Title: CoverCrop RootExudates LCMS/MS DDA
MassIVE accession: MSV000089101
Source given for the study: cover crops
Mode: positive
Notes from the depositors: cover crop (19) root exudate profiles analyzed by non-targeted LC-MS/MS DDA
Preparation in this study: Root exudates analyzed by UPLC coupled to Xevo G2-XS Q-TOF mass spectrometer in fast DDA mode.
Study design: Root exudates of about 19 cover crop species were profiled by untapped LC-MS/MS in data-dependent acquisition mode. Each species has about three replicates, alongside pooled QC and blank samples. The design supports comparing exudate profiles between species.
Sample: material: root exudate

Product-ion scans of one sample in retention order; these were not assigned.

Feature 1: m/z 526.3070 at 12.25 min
89.0621:100 145.0272:40 177.0118:40 268.1579:35 269.1263:40 357.1487:42 360.1807:67 396.9836:53 405.2335:82 414.2805:35 416.2799:57 441.2307:58 458.2870:35 461.3050:95 463.3598:38 464.7442:45 486.0797:55 508.3731:53

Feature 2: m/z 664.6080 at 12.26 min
309.2801:92 309.3052:10 310.2814:19 311.2961:100 312.2903:9 312.3022:23 383.1936:5

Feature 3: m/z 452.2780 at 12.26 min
95.0865:32 133.0909:37 162.0611:38 175.0363:24 199.0736:26 224.0133:32 239.1447:82 265.9278:42 277.1393:49 296.2231:26 337.0759:29 338.1648:27 343.1355:87 351.1767:28 392.1588:46 409.3687:46 411.2574:100 412.2617:27

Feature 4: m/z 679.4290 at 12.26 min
211.1152:3 221.1362:3 237.2200:3 255.1101:3 289.1526:3 289.1704:3 313.2050:4 390.1821:4 421.4139:3 461.2518:3 545.0916:3 587.4097:3 589.2885:3 642.3280:3 643.4955:4 662.4232:3 662.5018:3 679.4343:100

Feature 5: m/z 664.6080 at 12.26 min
309.2797:100 310.2781:9 310.2878:27 311.2959:99 312.2976:21 312.3096:7 355.3871:6

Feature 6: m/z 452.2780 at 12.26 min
57.0745:40 133.0859:38 142.1266:42 208.1386:44 253.0850:100 257.1161:44 345.0190:55 361.2672:64 367.2541:43 367.2704:76 370.2982:44 371.1838:78 377.1518:56 385.1729:44 406.3622:42 411.2446:42 411.2641:49 417.2885:84

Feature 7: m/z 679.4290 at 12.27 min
133.0883:2 202.0062:2 222.8806:2 224.1326:2 233.1744:2 296.1378:3 401.1695:2 464.1805:3 471.2356:3 486.1129:3 502.3822:2 593.8647:3 603.1003:3 634.2194:3 657.4412:4 662.4612:5 675.6747:5 679.4380:100

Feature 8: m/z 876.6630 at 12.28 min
99.1210:15 113.0687:27 117.0947:20 133.0889:84 265.1674:54 313.3082:15 313.3207:23 314.3104:17 321.2480:17 401.3738:31 415.0975:23 573.3587:20 607.3788:21 724.3436:17 858.5377:15 859.6467:100 859.6771:31 860.6597:23

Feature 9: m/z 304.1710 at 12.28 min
121.0660:32 133.1052:37 137.0266:31 145.0234:32 147.1124:37 200.8694:44 212.2475:33 217.1014:33 223.9893:44 246.2179:59 260.1324:39 262.1523:49 263.1666:32 264.7518:53 274.1545:100 275.1568:32 275.1724:37 276.1698:72

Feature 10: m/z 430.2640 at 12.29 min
81.0739:54 158.9662:31 159.0428:32 161.1337:34 165.0527:37 185.1249:54 188.1512:49 263.9886:31 274.2236:34 295.2477:47 304.2090:40 311.2968:38 321.1981:50 346.1639:100 373.1103:32 389.2188:47 403.1948:35 413.3781:35

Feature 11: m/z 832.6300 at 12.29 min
131.0765:5 133.0849:6 133.0918:7 177.1140:31 265.1655:10 269.2944:8 313.3119:12 503.3129:11 504.0857:5 600.7177:6 663.3617:7 703.1776:4 815.5889:11 815.6093:33 816.5804:5 816.6135:10 824.5021:6 832.6382:100

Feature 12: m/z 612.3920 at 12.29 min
104.1141:33 124.1095:35 137.1293:52 177.1111:38 181.0865:52 245.1131:100 309.2561:44 345.7949:43 424.4275:84 442.9671:40 446.2373:41 447.2258:38 460.2634:48 470.3486:84 471.2132:37 496.2270:40 513.9034:35 520.2008:33

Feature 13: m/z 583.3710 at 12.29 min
85.0680:57 163.0764:65 321.1674:62 328.2867:100 340.8836:54 374.2450:78 379.0363:57 382.1111:65 382.2072:92 405.2518:59 445.2626:57 450.1801:76 497.1992:68 510.3495:95 540.4244:65 548.5908:78 566.5778:54 574.7739:78

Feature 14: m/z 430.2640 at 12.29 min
117.9907:38 137.1016:32 158.9667:37 178.0935:34 190.1724:42 205.0007:60 207.0998:34 209.1116:38 234.1703:100 301.1183:42 311.2852:31 372.1962:35 373.2040:37 373.2567:38 386.0937:46 412.3716:60 414.3303:34 430.2704:42

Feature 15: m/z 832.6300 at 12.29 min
89.0629:19 133.0841:37 175.0979:9 177.1159:19 265.1581:12 265.1673:13 313.3074:23 424.3288:13 591.3561:12 639.4927:9 669.0975:10 793.5250:10 800.5194:25 815.5803:18 815.6138:61 815.6411:13 816.6248:20 832.6216:100

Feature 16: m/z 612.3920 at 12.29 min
116.0766:32 117.0928:100 209.1470:35 297.2540:45 298.2318:63 329.2299:35 340.0656:69 371.2343:45 404.2761:40 413.2026:42 440.0949:37 455.8336:43 483.3407:32 483.6627:88 492.3539:37 542.4260:35 555.3664:60 572.1422:48

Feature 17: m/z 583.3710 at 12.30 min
89.0631:34 155.0780:28 175.1365:28 221.0615:38 237.1593:34 240.1734:26 255.1557:46 269.1388:32 363.6787:32 371.2267:100 386.3740:35 415.4884:34 478.2820:27 483.3384:45 502.3566:37 502.9817:29 544.2760:34 565.4268:60

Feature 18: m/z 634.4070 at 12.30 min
117.0952:78 161.0962:81 175.1469:100 177.0183:75 177.1237:61 221.0856:72 238.1588:92 313.1517:72 340.1749:61 347.1380:58 388.2011:67 463.1850:72 475.7047:94 506.2962:61 524.7891:97 552.0248:67 554.3394:67 616.3647:92

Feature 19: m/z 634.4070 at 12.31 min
109.0698:41 137.1011:23 175.0607:38 236.1605:25 241.0293:67 316.1720:24 325.2309:32 328.8569:27 335.2002:23 337.1886:68 339.6876:100 420.0286:41 446.2020:34 464.9973:27 531.7946:28 532.3177:34 573.3718:35 588.9896:43

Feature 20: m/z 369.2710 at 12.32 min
107.0454:36 122.0943:38 142.9534:48 158.0201:36 165.0951:41 196.9976:41 213.1364:38 215.1247:36 237.1289:78 239.1699:41 243.1890:57 255.1557:47 278.1514:48 287.0579:47 287.2267:84 299.1615:53 313.2803:47 352.2237:100

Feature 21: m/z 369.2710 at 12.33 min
133.0985:42 165.0862:52 187.1249:54 205.1075:44 210.9787:82 225.0882:52 227.1809:88 241.0216:78 270.1888:46 291.2001:100 295.2054:46 307.1853:46 312.1419:58 323.1578:62 327.1425:50 329.2467:48 351.2315:58 352.3097:54

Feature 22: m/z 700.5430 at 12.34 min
71.0839:28 89.0538:48 117.0889:32 125.1380:47 133.0901:100 177.1116:62 177.1201:33 213.0849:29 221.1392:28 226.0345:93 257.1843:28 295.0036:32 327.2043:32 353.2184:32 413.2370:32 540.4753:32 621.4678:32 683.5311:51

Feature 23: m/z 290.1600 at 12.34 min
121.0724:44 147.0994:35 166.1069:44 201.1006:35 207.1006:53 221.1225:50 233.1183:100 246.1079:39 246.1344:74 247.1290:68 247.1476:97 248.0594:42 260.1390:58 260.1520:77 261.0721:74 261.1561:47 262.0796:52 275.1153:85

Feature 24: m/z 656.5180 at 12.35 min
71.0906:24 89.0563:13 133.0880:100 161.1246:14 177.1120:55 223.1548:12 225.2560:11 263.1551:18 269.2866:18 309.1969:26 313.2298:36 357.3344:16 392.1541:12 415.2572:24 613.4877:14 639.4816:17 639.5121:21 640.5284:12

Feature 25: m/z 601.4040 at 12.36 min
99.0832:10 101.1013:11 115.0831:31 117.0951:17 133.0885:12 237.1737:12 246.1577:12 266.1578:20 266.1814:100 268.0903:10 277.0626:13 360.2255:12 373.2696:15 497.3600:14 516.3348:11 524.3595:13 526.3971:12 575.3627:12

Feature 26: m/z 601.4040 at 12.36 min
133.0933:7 177.0160:10 259.7984:10 266.1748:100 267.1763:7 278.1931:9 305.1467:11 351.2627:11 373.1098:7 398.8284:16 429.2882:8 505.3262:9 514.3070:7 520.9304:7 556.4086:7 560.8959:10 562.3900:8 597.0280:8

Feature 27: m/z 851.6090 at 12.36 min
173.0971:6 208.1704:4 211.1745:4 303.6950:3 347.0743:3 506.2312:3 521.1874:4 531.3050:4 538.9354:4 679.3807:3 724.3423:3 741.4598:12 768.5027:6 783.4366:3 799.4946:3 837.2305:3 843.5298:3 851.6127:100

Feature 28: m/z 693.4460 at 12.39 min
123.1158:1 217.1438:1 224.1365:1 311.3120:2 322.2083:1 337.7463:1 421.2389:1 429.8776:2 505.3477:1 505.3669:1 543.3555:1 552.4956:1 552.5287:1 595.8721:1 609.8082:1 618.3820:1 652.3766:1 693.4552:100

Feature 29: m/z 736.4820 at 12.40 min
231.1661:2 247.0621:2 391.3277:3 410.2003:2 413.2828:2 451.0404:2 478.3024:3 481.1900:3 537.2015:2 556.3654:2 573.4620:2 619.4346:2 637.3576:2 673.4530:2 676.3815:2 695.3784:2 707.9664:3 736.4926:100

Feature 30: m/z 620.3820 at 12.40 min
233.1709:40 239.8502:35 322.2184:60 376.7568:42 441.8459:35 515.2455:33 532.1513:35 535.2032:32 538.1705:38 545.3939:47 549.3044:33 561.3771:100 565.3350:42 570.3196:42 577.4749:33 580.2389:40 592.9055:73 603.3235:68
